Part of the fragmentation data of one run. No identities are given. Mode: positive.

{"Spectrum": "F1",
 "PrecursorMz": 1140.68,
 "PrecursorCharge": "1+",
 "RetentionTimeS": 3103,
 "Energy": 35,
 "peaks": [[1123.82, 9], [1122.71, 23], [1121.65, 39], [1111.77, 3], [1084.66, 6], [1083.74, 20], [1082.65, 58], [1081.61, 100], [1054.85, 3], [1010.64, 5]]}

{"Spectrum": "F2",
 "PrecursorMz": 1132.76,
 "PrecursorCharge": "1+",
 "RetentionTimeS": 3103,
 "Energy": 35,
 "peaks": [[1102.47, 5], [1101.42, 100], [1083.42, 3], [1043.33, 4]]}

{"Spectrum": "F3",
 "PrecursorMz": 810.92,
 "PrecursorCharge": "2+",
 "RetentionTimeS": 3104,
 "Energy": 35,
 "peaks": [[1165.59, 13], [1164.56, 22], [793.44, 12], [788.26, 19], [737.62, 21], [736.64, 100], [723.14, 11], [722.51, 13], [681.07, 16], [680.11, 51]]}

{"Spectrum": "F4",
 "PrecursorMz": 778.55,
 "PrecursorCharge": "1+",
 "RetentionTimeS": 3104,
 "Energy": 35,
 "peaks": [[759.24, 100], [723.59, 48], [681.74, 39], [616.25, 37], [615.12, 39], [595.54, 40], [483.44, 56], [421.41, 46], [363.41, 43], [281.27, 40]]}

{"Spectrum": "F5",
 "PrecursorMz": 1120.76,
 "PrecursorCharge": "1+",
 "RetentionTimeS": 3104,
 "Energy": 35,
 "peaks": [[1102.58, 100], [1101.49, 16], [1094.73, 7], [1093.83, 10], [1084.64, 17], [1044.37, 42], [893.28, 26], [892.10, 12], [666.36, 45], [665.30, 58]]}

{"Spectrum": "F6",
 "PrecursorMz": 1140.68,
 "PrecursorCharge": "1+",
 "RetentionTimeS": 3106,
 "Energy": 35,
 "peaks": [[1123.65, 11], [1122.62, 25], [1121.66, 39], [1111.72, 3], [1084.75, 6], [1083.62, 22], [1082.63, 54], [1081.66, 100], [1053.56, 4], [1010.56, 3]]}

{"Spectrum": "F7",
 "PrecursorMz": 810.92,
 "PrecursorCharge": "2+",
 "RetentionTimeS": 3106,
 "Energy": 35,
 "peaks": [[1221.57, 8], [1165.56, 10], [1164.59, 17], [788.13, 16], [737.68, 20], [736.65, 100], [722.66, 18], [681.06, 9], [680.13, 60], [666.08, 23]]}

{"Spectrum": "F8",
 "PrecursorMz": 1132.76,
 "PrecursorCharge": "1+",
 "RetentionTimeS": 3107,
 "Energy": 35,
 "peaks": [[1102.54, 5], [1101.41, 100], [1083.84, 2], [1043.34, 4], [665.29, 5]]}

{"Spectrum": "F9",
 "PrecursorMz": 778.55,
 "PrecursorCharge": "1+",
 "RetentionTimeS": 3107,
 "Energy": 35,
 "peaks": [[760.60, 66], [759.41, 100], [742.73, 56], [694.12, 31], [651.16, 32], [548.63, 30], [508.54, 25], [500.38, 46], [497.15, 34], [417.18, 29]]}

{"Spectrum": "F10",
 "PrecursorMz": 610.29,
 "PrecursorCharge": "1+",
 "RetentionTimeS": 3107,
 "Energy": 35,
 "peaks": [[577.32, 20], [449.27, 20], [448.26, 100], [436.24, 11], [398.35, 22], [397.29, 80], [396.55, 13], [365.20, 12], [236.20, 8], [195.14, 14]]}

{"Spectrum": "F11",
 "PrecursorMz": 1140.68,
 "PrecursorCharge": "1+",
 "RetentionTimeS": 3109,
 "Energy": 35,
 "peaks": [[1123.78, 10], [1122.66, 22], [1121.65, 36], [1111.75, 3], [1084.61, 8], [1083.65, 24], [1082.64, 58], [1081.62, 100], [1053.56, 3], [1010.67, 5]]}

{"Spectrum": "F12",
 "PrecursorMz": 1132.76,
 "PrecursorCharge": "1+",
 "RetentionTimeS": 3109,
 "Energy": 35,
 "peaks": [[1102.48, 6], [1101.47, 100], [1043.47, 3], [665.36, 4]]}

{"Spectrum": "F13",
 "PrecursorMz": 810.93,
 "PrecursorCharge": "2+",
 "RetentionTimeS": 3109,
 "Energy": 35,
 "peaks": [[1165.67, 29], [1164.56, 38], [788.12, 35], [737.61, 47], [736.94, 82], [736.34, 100], [723.20, 22], [680.51, 97], [679.87, 65], [666.04, 34]]}

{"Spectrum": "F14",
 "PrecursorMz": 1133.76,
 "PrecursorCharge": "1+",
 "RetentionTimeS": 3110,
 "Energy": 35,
 "peaks": [[1102.51, 58], [1101.49, 100]]}

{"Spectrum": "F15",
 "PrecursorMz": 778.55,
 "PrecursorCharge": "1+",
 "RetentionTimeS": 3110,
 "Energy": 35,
 "peaks": [[759.51, 100], [741.72, 24], [705.42, 18], [615.80, 31], [595.75, 21], [562.38, 22], [553.65, 16], [463.13, 23], [378.03, 20], [312.00, 15]]}

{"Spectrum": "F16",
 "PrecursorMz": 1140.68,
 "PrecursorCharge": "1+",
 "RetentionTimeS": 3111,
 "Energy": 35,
 "peaks": [[1124.77, 3], [1123.67, 9], [1122.68, 24], [1121.74, 40], [1084.72, 5], [1083.68, 28], [1082.66, 73], [1081.63, 100], [1053.57, 3], [1010.63, 6]]}

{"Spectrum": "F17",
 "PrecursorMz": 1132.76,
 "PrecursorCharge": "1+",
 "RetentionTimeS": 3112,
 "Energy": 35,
 "peaks": [[1102.46, 5], [1101.41, 100], [1083.64, 2], [1043.51, 5], [665.50, 3]]}

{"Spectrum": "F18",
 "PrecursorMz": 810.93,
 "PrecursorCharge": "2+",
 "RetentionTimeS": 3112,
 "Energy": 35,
 "peaks": [[1165.65, 16], [1164.58, 38], [793.43, 17], [788.14, 21], [737.13, 74], [736.44, 100], [722.56, 28], [680.49, 55], [679.84, 46], [666.09, 29]]}

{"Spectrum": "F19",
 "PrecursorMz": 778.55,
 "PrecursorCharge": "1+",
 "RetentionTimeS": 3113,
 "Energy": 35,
 "peaks": [[760.65, 100], [759.47, 47], [758.43, 62], [742.85, 77], [659.39, 48], [649.75, 36], [615.47, 50], [570.28, 35], [376.91, 51], [375.77, 41]]}

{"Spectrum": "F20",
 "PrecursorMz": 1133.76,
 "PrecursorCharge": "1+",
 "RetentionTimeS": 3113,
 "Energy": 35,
 "peaks": [[1102.52, 52], [1101.51, 100], [1044.51, 2], [1043.46, 2], [665.44, 4]]}

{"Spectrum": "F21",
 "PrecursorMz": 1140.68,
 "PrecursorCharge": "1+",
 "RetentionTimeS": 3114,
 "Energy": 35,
 "peaks": [[1123.71, 7], [1122.71, 23], [1121.67, 40], [1111.57, 3], [1084.83, 8], [1083.69, 19], [1082.67, 55], [1081.59, 100], [1053.57, 4], [1010.55, 5]]}

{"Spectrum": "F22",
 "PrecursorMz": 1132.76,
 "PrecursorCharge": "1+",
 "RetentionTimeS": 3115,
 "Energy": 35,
 "peaks": [[1102.32, 7], [1101.47, 100], [1043.31, 3], [665.38, 3]]}

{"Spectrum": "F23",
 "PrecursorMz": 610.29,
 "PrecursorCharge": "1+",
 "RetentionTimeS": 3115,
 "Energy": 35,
 "peaks": [[577.33, 23], [449.32, 27], [448.30, 100], [436.23, 13], [398.27, 23], [397.26, 95], [396.53, 13], [368.31, 11], [365.21, 14], [195.18, 15]]}

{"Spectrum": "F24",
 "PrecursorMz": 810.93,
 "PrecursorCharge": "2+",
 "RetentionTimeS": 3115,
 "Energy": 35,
 "peaks": [[1221.72, 12], [1165.64, 21], [1164.60, 28], [1065.38, 12], [788.11, 25], [737.08, 82], [736.35, 70], [722.61, 20], [680.12, 100], [666.57, 16]]}

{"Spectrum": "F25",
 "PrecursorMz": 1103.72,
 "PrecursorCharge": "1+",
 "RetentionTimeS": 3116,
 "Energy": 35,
 "peaks": [[1084.72, 15], [1083.65, 22], [1044.46, 20], [1043.40, 36], [892.37, 17], [666.37, 49], [665.36, 100], [647.32, 24], [486.31, 17], [485.31, 16]]}

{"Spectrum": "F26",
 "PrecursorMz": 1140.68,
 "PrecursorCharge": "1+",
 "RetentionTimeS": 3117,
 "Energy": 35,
 "peaks": [[1123.66, 10], [1122.65, 24], [1121.66, 42], [1084.79, 9], [1083.69, 22], [1082.71, 61], [1081.65, 100], [1081.00, 6], [1053.62, 4], [1010.56, 5]]}

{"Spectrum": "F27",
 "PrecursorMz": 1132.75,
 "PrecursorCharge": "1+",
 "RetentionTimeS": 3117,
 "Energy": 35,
 "peaks": [[1102.65, 5], [1101.43, 100], [1043.56, 5], [665.34, 4]]}

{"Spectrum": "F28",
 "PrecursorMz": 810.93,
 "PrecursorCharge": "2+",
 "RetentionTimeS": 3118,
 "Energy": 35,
 "peaks": [[1165.61, 16], [1164.54, 34], [1065.60, 15], [788.16, 32], [737.22, 87], [736.36, 96], [722.61, 26], [680.94, 18], [680.07, 100], [666.14, 27]]}

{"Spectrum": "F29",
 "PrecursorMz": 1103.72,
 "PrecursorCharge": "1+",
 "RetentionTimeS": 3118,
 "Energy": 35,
 "peaks": [[1084.69, 17], [1083.59, 21], [1044.49, 21], [1043.42, 41], [892.44, 16], [666.38, 32], [665.39, 100], [647.34, 18], [486.45, 13], [485.44, 13]]}

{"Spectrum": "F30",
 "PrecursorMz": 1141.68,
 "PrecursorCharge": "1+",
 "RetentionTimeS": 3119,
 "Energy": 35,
 "peaks": [[1123.60, 13], [1122.63, 25], [1121.63, 38], [1085.72, 2], [1084.65, 6], [1083.69, 22], [1082.67, 60], [1081.60, 100], [1053.71, 4], [1010.67, 4]]}

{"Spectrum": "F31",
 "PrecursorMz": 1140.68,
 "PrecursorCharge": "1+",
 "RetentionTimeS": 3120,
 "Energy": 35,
 "peaks": [[1124.77, 3], [1123.73, 6], [1122.69, 22], [1121.72, 33], [1084.74, 6], [1083.63, 18], [1082.63, 55], [1081.64, 100], [1053.70, 5], [1010.49, 5]]}

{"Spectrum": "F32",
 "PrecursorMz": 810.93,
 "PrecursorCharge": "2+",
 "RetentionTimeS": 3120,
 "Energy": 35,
 "peaks": [[1165.61, 14], [1164.55, 22], [1065.55, 10], [793.26, 10], [788.18, 25], [737.57, 27], [736.60, 100], [681.23, 10], [680.15, 81], [666.12, 24]]}

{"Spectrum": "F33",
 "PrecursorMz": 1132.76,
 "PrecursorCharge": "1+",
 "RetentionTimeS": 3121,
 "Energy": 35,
 "peaks": [[1101.46, 100], [1043.33, 5], [665.28, 3]]}

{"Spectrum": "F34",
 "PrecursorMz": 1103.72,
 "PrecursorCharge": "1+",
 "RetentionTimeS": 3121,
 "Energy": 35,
 "peaks": [[1084.68, 13], [1083.62, 26], [1044.55, 17], [1043.44, 44], [892.47, 14], [666.41, 39], [665.36, 100], [648.36, 13], [647.45, 18], [485.38, 16]]}

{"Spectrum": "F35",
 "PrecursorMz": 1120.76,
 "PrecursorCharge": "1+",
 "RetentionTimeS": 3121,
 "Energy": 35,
 "peaks": [[1102.47, 100], [1101.54, 37], [1093.75, 41], [1084.81, 25], [1044.45, 43], [1043.53, 22], [893.41, 21], [860.67, 10], [666.33, 37], [665.34, 40]]}

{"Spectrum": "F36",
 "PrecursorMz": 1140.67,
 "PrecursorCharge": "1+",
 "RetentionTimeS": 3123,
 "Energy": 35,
 "peaks": [[1124.74, 4], [1123.70, 8], [1122.66, 24], [1121.70, 38], [1111.60, 4], [1084.69, 7], [1083.68, 19], [1082.67, 55], [1081.65, 100], [1010.60, 4]]}

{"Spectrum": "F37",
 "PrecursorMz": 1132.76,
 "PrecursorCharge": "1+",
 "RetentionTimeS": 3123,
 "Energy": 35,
 "peaks": [[1102.36, 11], [1101.48, 100], [1043.33, 4], [810.47, 2], [665.46, 3]]}

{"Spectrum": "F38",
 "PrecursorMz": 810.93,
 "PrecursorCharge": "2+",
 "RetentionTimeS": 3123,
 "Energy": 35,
 "peaks": [[1221.79, 13], [1165.57, 13], [1164.60, 17], [788.15, 13], [737.62, 11], [736.61, 100], [722.67, 20], [680.63, 29], [679.81, 34], [666.14, 17]]}

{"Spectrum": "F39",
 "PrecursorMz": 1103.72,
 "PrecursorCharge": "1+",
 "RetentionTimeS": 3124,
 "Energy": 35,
 "peaks": [[1084.66, 16], [1083.57, 25], [1044.54, 19], [1043.47, 34], [892.45, 13], [666.33, 39], [665.26, 100], [647.27, 23], [607.37, 16], [486.42, 12]]}

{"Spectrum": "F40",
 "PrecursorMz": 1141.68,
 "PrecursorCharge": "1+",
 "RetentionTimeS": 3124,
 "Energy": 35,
 "peaks": [[1123.67, 10], [1122.63, 27], [1121.66, 41], [1084.72, 7], [1083.65, 23], [1082.68, 67], [1081.67, 100], [1053.74, 4], [1011.68, 3], [1010.50, 5]]}

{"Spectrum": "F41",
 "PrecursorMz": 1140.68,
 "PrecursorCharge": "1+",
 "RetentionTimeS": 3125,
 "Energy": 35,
 "peaks": [[1123.59, 8], [1122.64, 23], [1121.66, 37], [1084.60, 6], [1083.64, 21], [1082.62, 49], [1081.63, 100], [1053.59, 4], [1011.46, 2], [1010.63, 3]]}

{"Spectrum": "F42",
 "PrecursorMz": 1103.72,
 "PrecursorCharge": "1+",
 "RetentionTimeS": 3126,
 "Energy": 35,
 "peaks": [[1084.69, 12], [1083.60, 24], [1044.51, 20], [1043.43, 38], [892.46, 14], [666.34, 41], [665.31, 100], [647.42, 21], [486.35, 13], [485.33, 12]]}

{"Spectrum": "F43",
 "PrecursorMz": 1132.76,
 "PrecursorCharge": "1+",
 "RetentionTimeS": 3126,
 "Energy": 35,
 "peaks": [[1102.61, 8], [1101.47, 100], [1043.45, 6], [665.42, 4]]}

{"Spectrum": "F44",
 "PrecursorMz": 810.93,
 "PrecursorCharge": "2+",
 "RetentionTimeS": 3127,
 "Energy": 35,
 "peaks": [[1165.65, 10], [1164.69, 22], [1065.52, 12], [788.24, 19], [737.55, 19], [736.59, 100], [722.70, 17], [680.53, 30], [679.84, 32], [666.12, 11]]}

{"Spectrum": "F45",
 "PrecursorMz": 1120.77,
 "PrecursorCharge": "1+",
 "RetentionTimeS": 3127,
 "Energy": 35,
 "peaks": [[1102.46, 100], [1101.51, 22], [1094.78, 15], [1093.43, 9], [1084.74, 19], [1044.39, 28], [893.45, 12], [892.52, 11], [666.39, 34], [665.41, 46]]}

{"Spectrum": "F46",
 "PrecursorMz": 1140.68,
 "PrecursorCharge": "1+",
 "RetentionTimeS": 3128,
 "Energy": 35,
 "peaks": [[1123.76, 8], [1122.67, 18], [1121.68, 45], [1084.68, 7], [1083.65, 23], [1082.64, 56], [1081.62, 100], [1053.68, 4], [1011.53, 4], [1010.58, 4]]}

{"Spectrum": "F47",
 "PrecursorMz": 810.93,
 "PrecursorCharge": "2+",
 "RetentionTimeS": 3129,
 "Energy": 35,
 "peaks": [[1165.70, 11], [1164.58, 20], [1065.60, 9], [788.13, 19], [737.68, 14], [736.67, 100], [722.54, 12], [681.02, 13], [680.08, 55], [666.17, 18]]}

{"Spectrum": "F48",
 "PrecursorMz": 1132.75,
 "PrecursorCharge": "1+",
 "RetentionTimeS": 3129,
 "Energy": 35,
 "peaks": [[1102.49, 5], [1101.50, 100], [1083.61, 3], [1043.54, 3], [809.19, 2], [665.44, 3]]}

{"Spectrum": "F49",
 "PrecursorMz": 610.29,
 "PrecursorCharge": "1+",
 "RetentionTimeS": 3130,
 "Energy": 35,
 "peaks": [[578.36, 10], [577.44, 19], [449.26, 22], [448.30, 98], [436.17, 12], [398.26, 26], [397.29, 100], [396.36, 10], [365.14, 12], [195.11, 15]]}

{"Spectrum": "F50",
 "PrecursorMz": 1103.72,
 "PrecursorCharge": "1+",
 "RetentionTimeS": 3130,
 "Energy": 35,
 "peaks": [[1084.66, 13], [1083.70, 25], [1044.44, 23], [1043.50, 34], [892.38, 15], [666.39, 49], [665.35, 100], [647.34, 26], [486.38, 19], [485.28, 14]]}

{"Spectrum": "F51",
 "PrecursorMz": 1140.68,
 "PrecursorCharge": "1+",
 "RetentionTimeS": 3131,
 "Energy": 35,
 "peaks": [[1123.69, 11], [1122.66, 22], [1121.65, 41], [1084.76, 5], [1083.64, 20], [1082.61, 60], [1081.60, 100], [1053.66, 5], [1011.54, 3], [1010.54, 5]]}

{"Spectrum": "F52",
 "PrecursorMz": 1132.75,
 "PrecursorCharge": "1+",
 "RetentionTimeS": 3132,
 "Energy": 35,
 "peaks": [[1101.42, 100], [1043.60, 5], [665.21, 3]]}

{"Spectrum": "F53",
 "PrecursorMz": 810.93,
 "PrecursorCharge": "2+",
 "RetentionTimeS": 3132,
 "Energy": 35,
 "peaks": [[1221.50, 9], [1165.57, 9], [1164.55, 19], [788.19, 18], [737.61, 21], [736.66, 100], [722.68, 15], [681.09, 12], [680.12, 61], [666.18, 20]]}

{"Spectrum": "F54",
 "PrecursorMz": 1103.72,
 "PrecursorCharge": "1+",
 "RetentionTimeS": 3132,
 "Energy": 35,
 "peaks": [[1084.67, 14], [1083.58, 22], [1044.51, 20], [1043.51, 36], [892.51, 11], [666.45, 35], [665.31, 100], [647.37, 18], [486.30, 12], [485.33, 12]]}

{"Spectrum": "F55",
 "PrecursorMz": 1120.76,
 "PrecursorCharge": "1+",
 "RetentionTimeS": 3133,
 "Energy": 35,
 "peaks": [[1102.46, 100], [1101.80, 63], [1093.73, 23], [1084.54, 23], [1044.33, 48], [892.55, 14], [666.32, 76], [665.37, 41], [647.37, 12], [570.68, 12]]}

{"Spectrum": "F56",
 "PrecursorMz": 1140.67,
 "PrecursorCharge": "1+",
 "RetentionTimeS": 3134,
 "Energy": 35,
 "peaks": [[1124.60, 4], [1123.66, 10], [1122.71, 19], [1121.67, 35], [1084.77, 6], [1083.62, 23], [1082.64, 57], [1081.65, 100], [1053.59, 4], [1010.62, 5]]}

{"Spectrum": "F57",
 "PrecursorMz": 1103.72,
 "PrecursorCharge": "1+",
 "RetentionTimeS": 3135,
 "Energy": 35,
 "peaks": [[1084.69, 14], [1083.56, 20], [1044.52, 19], [1043.48, 32], [892.48, 17], [667.44, 8], [666.36, 38], [665.37, 100], [647.33, 20], [485.38, 12]]}

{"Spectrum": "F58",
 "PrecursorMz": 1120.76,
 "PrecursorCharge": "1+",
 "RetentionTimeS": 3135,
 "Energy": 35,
 "peaks": [[1103.35, 11], [1102.54, 100], [1101.85, 29], [1094.60, 15], [1093.64, 21], [1084.73, 32], [1044.51, 34], [893.56, 30], [666.34, 54], [665.34, 38]]}

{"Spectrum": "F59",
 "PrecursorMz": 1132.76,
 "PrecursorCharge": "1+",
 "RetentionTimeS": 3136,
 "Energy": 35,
 "peaks": [[1102.50, 9], [1101.42, 100], [1043.58, 6], [892.26, 2], [665.56, 6]]}

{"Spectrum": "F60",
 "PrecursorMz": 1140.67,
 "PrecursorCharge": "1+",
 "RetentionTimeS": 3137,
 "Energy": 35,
 "peaks": [[1123.63, 11], [1122.69, 22], [1121.71, 38], [1111.66, 3], [1084.66, 8], [1083.60, 23], [1082.64, 58], [1081.62, 100], [1053.72, 3], [1010.64, 4]]}

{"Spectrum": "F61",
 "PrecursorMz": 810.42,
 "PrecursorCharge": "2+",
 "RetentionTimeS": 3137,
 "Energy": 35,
 "peaks": [[1221.57, 8], [1165.60, 9], [1164.60, 20], [788.32, 18], [737.44, 16], [736.60, 100], [722.73, 18], [681.10, 16], [680.08, 46], [665.92, 9]]}

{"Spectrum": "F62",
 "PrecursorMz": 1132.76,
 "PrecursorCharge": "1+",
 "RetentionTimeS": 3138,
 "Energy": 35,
 "peaks": [[1102.65, 3], [1101.46, 100], [1083.84, 3], [1043.57, 3], [665.40, 3]]}

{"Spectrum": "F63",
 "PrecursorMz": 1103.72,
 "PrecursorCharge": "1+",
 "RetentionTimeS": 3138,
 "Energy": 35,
 "peaks": [[1084.63, 15], [1083.57, 25], [1044.49, 19], [1043.50, 44], [892.50, 17], [666.37, 45], [665.34, 100], [647.30, 26], [607.32, 14], [485.44, 15]]}

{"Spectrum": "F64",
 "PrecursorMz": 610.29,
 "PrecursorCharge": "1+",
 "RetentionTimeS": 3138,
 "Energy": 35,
 "peaks": [[577.30, 25], [449.24, 21], [448.27, 100], [436.15, 16], [398.31, 25], [397.25, 93], [396.35, 9], [368.35, 9], [365.15, 12], [195.05, 15]]}

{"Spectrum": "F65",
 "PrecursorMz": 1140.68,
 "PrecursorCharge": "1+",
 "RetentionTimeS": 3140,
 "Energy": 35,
 "peaks": [[1124.72, 3], [1123.71, 8], [1122.71, 18], [1121.65, 36], [1084.62, 6], [1083.71, 22], [1082.67, 51], [1081.61, 100], [1053.57, 3], [1010.49, 3]]}

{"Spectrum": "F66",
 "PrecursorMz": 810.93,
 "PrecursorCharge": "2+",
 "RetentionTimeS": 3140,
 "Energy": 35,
 "peaks": [[1165.56, 14], [1164.57, 23], [793.37, 11], [737.56, 17], [736.69, 100], [722.42, 11], [680.55, 38], [679.82, 38], [666.62, 12], [665.86, 11]]}

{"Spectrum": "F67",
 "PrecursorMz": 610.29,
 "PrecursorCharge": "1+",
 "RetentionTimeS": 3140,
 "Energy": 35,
 "peaks": [[577.29, 19], [449.23, 25], [448.25, 88], [436.19, 14], [398.29, 22], [397.28, 100], [368.07, 11], [365.32, 13], [236.15, 8], [195.11, 11]]}

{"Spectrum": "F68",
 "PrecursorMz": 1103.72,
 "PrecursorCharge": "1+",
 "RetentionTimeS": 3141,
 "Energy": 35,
 "peaks": [[1084.67, 13], [1083.60, 18], [1044.53, 21], [1043.52, 35], [892.30, 12], [667.29, 10], [666.36, 29], [665.32, 100], [647.37, 22], [607.32, 12]]}

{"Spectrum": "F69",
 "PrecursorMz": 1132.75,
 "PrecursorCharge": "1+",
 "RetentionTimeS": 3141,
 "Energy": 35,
 "peaks": [[1102.53, 6], [1101.44, 100], [1043.36, 7], [875.52, 3]]}

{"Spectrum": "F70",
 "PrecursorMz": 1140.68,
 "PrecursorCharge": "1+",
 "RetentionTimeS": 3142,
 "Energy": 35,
 "peaks": [[1123.78, 11], [1122.71, 24], [1121.67, 38], [1111.67, 4], [1084.79, 8], [1083.66, 24], [1082.65, 61], [1081.56, 100], [1053.64, 4], [1010.63, 7]]}

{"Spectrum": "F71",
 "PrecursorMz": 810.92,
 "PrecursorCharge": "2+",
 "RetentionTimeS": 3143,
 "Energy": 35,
 "peaks": [[1221.63, 13], [1165.67, 13], [1164.52, 23], [1065.50, 12], [788.14, 18], [736.66, 100], [722.61, 20], [680.88, 11], [680.02, 60], [666.05, 22]]}

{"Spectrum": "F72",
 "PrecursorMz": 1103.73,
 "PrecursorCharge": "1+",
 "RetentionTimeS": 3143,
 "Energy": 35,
 "peaks": [[1084.70, 14], [1083.60, 21], [1044.50, 18], [1043.51, 34], [892.45, 11], [666.37, 36], [665.35, 100], [647.37, 16], [486.36, 11], [485.35, 12]]}

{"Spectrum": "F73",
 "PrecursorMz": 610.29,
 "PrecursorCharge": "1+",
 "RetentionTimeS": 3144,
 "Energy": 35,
 "peaks": [[577.32, 26], [449.31, 23], [448.31, 100], [436.26, 13], [398.29, 22], [397.27, 84], [396.39, 11], [368.30, 11], [365.21, 11], [195.03, 17]]}

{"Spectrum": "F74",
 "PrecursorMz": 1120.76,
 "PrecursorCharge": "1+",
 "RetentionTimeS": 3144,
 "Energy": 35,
 "peaks": [[1102.60, 100], [1101.65, 31], [1093.75, 12], [1084.61, 15], [1045.42, 16], [1044.37, 29], [893.66, 17], [666.35, 41], [665.34, 24], [570.64, 20]]}

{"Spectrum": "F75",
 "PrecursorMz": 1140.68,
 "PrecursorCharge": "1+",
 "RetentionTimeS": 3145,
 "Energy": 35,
 "peaks": [[1124.64, 3], [1123.59, 11], [1122.67, 19], [1121.68, 34], [1111.79, 4], [1084.74, 4], [1083.65, 24], [1082.66, 50], [1081.65, 100], [1010.64, 5]]}

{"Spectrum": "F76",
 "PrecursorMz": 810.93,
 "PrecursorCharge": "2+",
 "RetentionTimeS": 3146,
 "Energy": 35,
 "peaks": [[1164.65, 24], [1065.52, 18], [788.26, 31], [737.11, 96], [736.38, 100], [723.23, 23], [722.39, 22], [680.59, 70], [679.76, 51], [665.90, 24]]}

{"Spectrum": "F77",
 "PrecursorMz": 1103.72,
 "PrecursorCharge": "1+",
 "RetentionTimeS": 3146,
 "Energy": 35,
 "peaks": [[1084.64, 15], [1083.64, 27], [1044.43, 25], [1043.38, 35], [892.38, 16], [666.33, 45], [665.30, 100], [647.30, 19], [486.30, 11], [485.34, 11]]}

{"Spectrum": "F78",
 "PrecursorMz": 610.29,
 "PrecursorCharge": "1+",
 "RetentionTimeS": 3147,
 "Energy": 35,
 "peaks": [[577.37, 19], [449.26, 23], [448.27, 100], [436.22, 14], [398.25, 21], [397.19, 98], [368.29, 9], [365.31, 15], [236.22, 8], [195.12, 14]]}

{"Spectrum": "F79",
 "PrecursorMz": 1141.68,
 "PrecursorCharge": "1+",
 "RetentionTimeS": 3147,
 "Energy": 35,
 "peaks": [[1123.64, 14], [1122.69, 27], [1121.72, 38], [1112.86, 4], [1084.63, 6], [1083.72, 27], [1082.69, 49], [1081.71, 100], [1053.67, 3], [1010.69, 5]]}

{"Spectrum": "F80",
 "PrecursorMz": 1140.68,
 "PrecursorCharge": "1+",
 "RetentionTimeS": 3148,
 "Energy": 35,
 "peaks": [[1124.71, 3], [1123.69, 8], [1122.67, 20], [1121.68, 34], [1084.80, 6], [1083.66, 17], [1082.70, 56], [1081.64, 100], [1053.69, 4], [1010.84, 6]]}

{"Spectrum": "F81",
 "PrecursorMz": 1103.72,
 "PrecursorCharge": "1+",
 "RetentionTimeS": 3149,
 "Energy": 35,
 "peaks": [[1084.62, 15], [1083.67, 18], [1044.49, 24], [1043.44, 36], [892.45, 13], [666.36, 36], [665.35, 100], [647.34, 22], [607.38, 13], [485.45, 15]]}

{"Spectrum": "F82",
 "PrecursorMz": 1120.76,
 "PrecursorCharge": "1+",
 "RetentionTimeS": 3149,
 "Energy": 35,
 "peaks": [[1102.52, 100], [1101.68, 20], [1094.77, 18], [1093.84, 13], [1085.59, 10], [1044.44, 27], [892.87, 11], [860.68, 10], [666.30, 48], [665.31, 34]]}

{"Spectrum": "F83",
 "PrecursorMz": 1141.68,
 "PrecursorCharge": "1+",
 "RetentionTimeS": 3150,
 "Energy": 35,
 "peaks": [[1123.66, 9], [1122.66, 26], [1121.66, 41], [1111.76, 3], [1084.65, 7], [1083.69, 27], [1082.61, 60], [1081.63, 100], [1053.60, 3], [1010.54, 4]]}

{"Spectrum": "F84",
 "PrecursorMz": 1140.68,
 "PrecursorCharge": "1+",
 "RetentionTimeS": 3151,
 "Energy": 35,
 "peaks": [[1123.71, 8], [1122.68, 20], [1121.62, 33], [1111.76, 3], [1084.73, 5], [1083.63, 21], [1082.63, 56], [1081.64, 100], [1053.68, 5], [1010.68, 4]]}

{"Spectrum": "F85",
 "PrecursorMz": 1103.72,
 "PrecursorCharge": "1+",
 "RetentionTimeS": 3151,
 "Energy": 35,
 "peaks": [[1084.61, 14], [1083.59, 21], [1044.48, 23], [1043.44, 37], [666.31, 42], [665.31, 100], [647.38, 21], [607.35, 12], [486.42, 13], [485.36, 13]]}

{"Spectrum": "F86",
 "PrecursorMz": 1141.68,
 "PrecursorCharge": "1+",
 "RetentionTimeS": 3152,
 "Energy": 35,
 "peaks": [[1123.74, 9], [1122.72, 25], [1121.63, 39], [1084.67, 6], [1083.68, 21], [1082.65, 64], [1081.63, 100], [1053.74, 3], [1011.56, 4], [1010.64, 3]]}

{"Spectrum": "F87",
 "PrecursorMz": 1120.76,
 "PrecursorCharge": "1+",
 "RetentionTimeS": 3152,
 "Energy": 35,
 "peaks": [[1102.48, 100], [1101.48, 17], [1093.94, 18], [1084.71, 19], [1044.48, 35], [1043.83, 14], [892.82, 13], [879.33, 11], [666.33, 36], [665.35, 33]]}

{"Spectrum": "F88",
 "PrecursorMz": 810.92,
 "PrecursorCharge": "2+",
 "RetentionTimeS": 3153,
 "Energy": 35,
 "peaks": [[1165.62, 9], [1164.62, 18], [788.60, 8], [787.94, 10], [737.68, 21], [736.62, 100], [723.00, 10], [681.15, 10], [680.05, 65], [666.15, 22]]}

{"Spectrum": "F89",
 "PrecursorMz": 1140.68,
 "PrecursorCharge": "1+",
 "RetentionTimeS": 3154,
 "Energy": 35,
 "peaks": [[1123.70, 7], [1122.66, 24], [1121.67, 40], [1084.73, 6], [1083.60, 22], [1082.67, 52], [1081.68, 100], [1053.68, 3], [1011.64, 3], [1010.51, 4]]}

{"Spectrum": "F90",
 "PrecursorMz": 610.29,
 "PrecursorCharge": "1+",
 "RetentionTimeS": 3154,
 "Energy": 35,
 "peaks": [[578.43, 10], [577.29, 25], [449.27, 22], [448.29, 100], [436.27, 10], [398.31, 27], [397.30, 97], [365.35, 12], [236.23, 9], [195.18, 15]]}

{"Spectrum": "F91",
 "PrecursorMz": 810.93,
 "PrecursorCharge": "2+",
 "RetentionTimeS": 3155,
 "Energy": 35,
 "peaks": [[1221.67, 8], [1165.63, 12], [1164.61, 18], [788.15, 16], [737.57, 17], [736.62, 100], [722.69, 14], [680.58, 26], [679.82, 43], [666.11, 15]]}

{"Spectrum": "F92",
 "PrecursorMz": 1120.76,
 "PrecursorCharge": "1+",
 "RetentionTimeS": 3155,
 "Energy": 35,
 "peaks": [[1103.60, 19], [1102.50, 100], [1101.67, 42], [1093.83, 18], [1084.89, 24], [1045.03, 11], [1044.35, 48], [893.51, 13], [666.39, 73], [665.27, 60]]}

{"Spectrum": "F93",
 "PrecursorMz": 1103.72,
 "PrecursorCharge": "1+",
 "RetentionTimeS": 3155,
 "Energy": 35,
 "peaks": [[1083.62, 25], [1044.50, 17], [1043.46, 32], [892.45, 14], [666.35, 39], [665.37, 100], [647.28, 18], [607.25, 12], [486.34, 12], [485.42, 18]]}

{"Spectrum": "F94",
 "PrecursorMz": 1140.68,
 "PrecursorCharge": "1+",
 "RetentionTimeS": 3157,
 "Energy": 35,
 "peaks": [[1123.70, 8], [1122.68, 20], [1121.62, 34], [1111.82, 3], [1084.61, 4], [1083.71, 17], [1082.66, 46], [1081.63, 100], [1053.58, 3], [1010.62, 4]]}

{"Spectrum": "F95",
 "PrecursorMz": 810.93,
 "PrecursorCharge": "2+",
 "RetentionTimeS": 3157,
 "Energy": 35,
 "peaks": [[1221.57, 14], [1165.65, 18], [1164.66, 38], [788.14, 27], [737.10, 98], [736.38, 73], [722.68, 25], [681.02, 20], [680.06, 100], [665.95, 18]]}

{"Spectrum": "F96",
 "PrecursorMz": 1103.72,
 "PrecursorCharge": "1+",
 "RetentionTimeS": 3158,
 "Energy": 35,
 "peaks": [[1084.65, 12], [1083.62, 22], [1044.48, 16], [1043.46, 32], [892.44, 17], [666.34, 36], [665.34, 100], [647.34, 16], [486.29, 12], [485.33, 13]]}

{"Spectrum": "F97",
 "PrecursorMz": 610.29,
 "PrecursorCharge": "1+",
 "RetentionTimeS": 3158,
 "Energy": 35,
 "peaks": [[578.33, 10], [577.32, 27], [449.27, 30], [448.23, 97], [436.21, 12], [398.34, 24], [397.30, 100], [396.33, 10], [365.29, 11], [195.05, 17]]}

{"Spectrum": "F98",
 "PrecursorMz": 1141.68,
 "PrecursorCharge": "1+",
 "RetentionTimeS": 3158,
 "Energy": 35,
 "peaks": [[1124.62, 3], [1123.67, 11], [1122.72, 21], [1121.70, 45], [1111.76, 4], [1084.69, 9], [1083.66, 25], [1082.69, 71], [1081.60, 100], [1010.61, 3]]}

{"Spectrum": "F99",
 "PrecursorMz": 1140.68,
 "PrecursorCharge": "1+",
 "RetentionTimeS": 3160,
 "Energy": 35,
 "peaks": [[1123.72, 10], [1122.73, 24], [1121.70, 40], [1084.70, 8], [1083.61, 22], [1082.64, 60], [1081.70, 100], [1081.09, 10], [1053.72, 3], [1010.63, 5]]}

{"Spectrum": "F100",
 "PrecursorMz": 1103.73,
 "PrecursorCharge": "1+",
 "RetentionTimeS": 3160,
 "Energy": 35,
 "peaks": [[1084.62, 16], [1083.59, 23], [1044.57, 15], [1043.40, 38], [892.46, 18], [666.33, 42], [665.31, 100], [647.37, 23], [486.32, 17], [485.37, 16]]}

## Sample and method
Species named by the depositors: Solanum melongena
Acquired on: LTQ-FT (Thermo Fisher Scientific)
This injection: cultivar: Senryounigou; tissue: fruit; organism: Solanum melongena
Dataset: Comparison of metabolites among eggplant fruit tissues
